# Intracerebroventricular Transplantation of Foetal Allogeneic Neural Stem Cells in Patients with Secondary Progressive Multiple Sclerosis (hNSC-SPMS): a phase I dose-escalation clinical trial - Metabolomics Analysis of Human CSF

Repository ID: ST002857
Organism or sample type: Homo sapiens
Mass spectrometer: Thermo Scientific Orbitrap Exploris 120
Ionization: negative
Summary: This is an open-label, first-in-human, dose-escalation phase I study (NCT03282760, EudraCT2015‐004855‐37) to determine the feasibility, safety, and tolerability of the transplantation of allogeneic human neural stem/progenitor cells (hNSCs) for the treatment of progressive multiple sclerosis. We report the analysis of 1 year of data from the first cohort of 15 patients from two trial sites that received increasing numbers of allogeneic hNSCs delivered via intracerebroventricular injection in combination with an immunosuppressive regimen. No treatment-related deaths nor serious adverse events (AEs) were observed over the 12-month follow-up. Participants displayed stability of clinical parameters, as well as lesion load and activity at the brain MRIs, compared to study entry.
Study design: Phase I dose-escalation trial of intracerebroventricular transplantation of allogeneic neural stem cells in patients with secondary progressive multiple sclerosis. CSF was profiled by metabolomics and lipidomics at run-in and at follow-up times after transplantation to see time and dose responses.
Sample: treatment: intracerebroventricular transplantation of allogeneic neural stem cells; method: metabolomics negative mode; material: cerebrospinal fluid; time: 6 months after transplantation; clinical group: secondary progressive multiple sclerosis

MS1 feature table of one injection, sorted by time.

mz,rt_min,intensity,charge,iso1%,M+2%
912.951,0.71,2.8e5,-,-,-
885.961,0.71,2.7e5,-,-,-
397.975,0.71,2.4e5,-,-,-
846.978,0.71,2.2e5,-,-,-
837.957,0.71,2.0e5,-,-,-
695.963,0.71,2.0e5,-,-,-
740.979,0.71,1.9e5,-,-,-
452.996,0.71,1.8e5,-,-,-
386.943,0.71,1.6e5,-,-,-
507.121,0.71,1.6e5,-,-,-
696.989,0.72,1.2e6,-,-,-
398.987,0.72,5.9e5,-,-,-
926.967,0.72,5.3e5,-,-,-
661.970,0.72,4.8e5,2,49,-
594.990,0.72,4.1e5,-,-,-
480.991,0.72,4.0e5,-,-,-
382.956,0.72,3.6e5,-,-,-
288.989,0.72,3.3e5,-,-,-
628.983,0.72,3.3e5,-,-,-
803.960,0.72,3.1e5,-,-,-
743.972,0.72,3.0e5,-,-,-
332.003,0.72,2.9e5,-,-,-
586.955,0.72,2.3e5,-,-,-
676.963,0.72,2.3e5,-,-,-
74.962,0.72,1.6e5,-,-,-
626.966,0.72,1.6e5,-,-,-
572.959,0.72,3.8e5,-,-,-
320.971,0.72,3.3e5,-,-,-
712.963,0.72,2.8e5,-,-,-
443.013,0.72,1.2e5,-,-,-
575.997,0.73,6.4e5,-,-,-
709.979,0.73,4.1e5,-,-,-
860.995,0.73,2.7e5,-,-,-
580.468,0.73,2.6e5,-,-,-
649.989,0.73,2.2e5,-,-,-
822.982,0.73,2.1e5,-,-,-
496.010,0.73,2.1e5,-,-,-
715.453,0.73,2.1e5,-,-,-
385.008,0.73,9.9e5,-,-,-
844.964,0.73,9.5e5,-,-,-
303.005,0.73,8.6e5,-,-,-
778.992,0.73,6.3e5,-,-,-
830.948,0.73,3.9e5,-,-,-
414.006,0.73,3.8e5,-,-,-
808.935,0.73,3.4e5,-,-,-
607.472,0.73,3.2e5,2,61,-
567.986,0.73,2.9e5,-,-,-
573.955,0.73,2.8e5,-,-,-
966.960,0.73,2.7e5,-,-,-
587.953,0.73,2.5e5,-,-,-
693.440,0.73,2.4e5,-,-,-
727.939,0.73,2.3e5,-,-,-
754.973,0.73,2.2e5,-,-,-
494.995,0.73,2.1e5,-,-,-
669.479,0.73,2.0e5,-,-,-
828.931,0.73,2.0e5,-,-,-
648.950,0.73,1.9e5,-,-,-
221.002,0.73,1.8e5,-,-,-
698.947,0.73,1.7e5,-,-,-
606.999,0.73,1.6e5,-,-,-
754.438,0.73,1.6e5,-,-,-
710.481,0.73,1.5e5,-,-,-
627.976,0.74,9.5e5,-,-,-
720.950,0.74,9.3e5,-,-,-
360.989,0.74,7.4e5,-,-,-
640.964,0.74,6.5e5,-,-,-
748.945,0.74,6.0e5,-,-,-
908.918,0.74,5.5e5,1,43,-
950.928,0.74,4.6e5,-,-,-
570.942,0.74,4.4e5,-,-,-
546.963,0.74,4.1e5,-,-,-
746.928,0.74,4.1e5,-,-,-
124.002,0.74,3.8e5,-,-,-
672.971,0.74,3.5e5,-,-,-
247.985,0.74,3.5e5,-,-,-
592.955,0.74,3.4e5,-,-,-
722.967,0.74,3.2e5,-,-,-
652.439,0.74,3.1e5,-,-,-
476.957,0.74,3.1e5,-,-,-
278.986,0.74,2.8e5,-,-,-
658.955,0.74,2.4e5,-,-,-
902.920,0.74,2.3e5,-,-,-
306.981,0.74,1.9e5,-,-,-
689.952,0.74,1.9e5,-,-,-
601.976,0.74,1.9e5,-,-,-
375.015,0.74,1.8e5,-,-,-
553.959,0.74,1.7e5,-,-,-
794.966,0.74,1.5e5,-,-,-
794.909,0.74,1.5e5,-,-,-
924.891,0.74,1.4e5,-,-,-
143.021,0.74,9.4e5,-,-,-
442.993,0.74,7.5e5,-,-,-
590.968,0.74,6.8e5,-,-,-
411.991,0.74,6.4e5,1,25,-
652.944,0.74,5.3e5,-,-,-
673.950,0.74,5.2e5,2,59,-
142.996,0.74,5.1e5,-,-,-
550.946,0.74,4.8e5,-,-,-
524.996,0.74,4.2e5,-,-,-
772.906,0.74,3.7e5,-,-,-
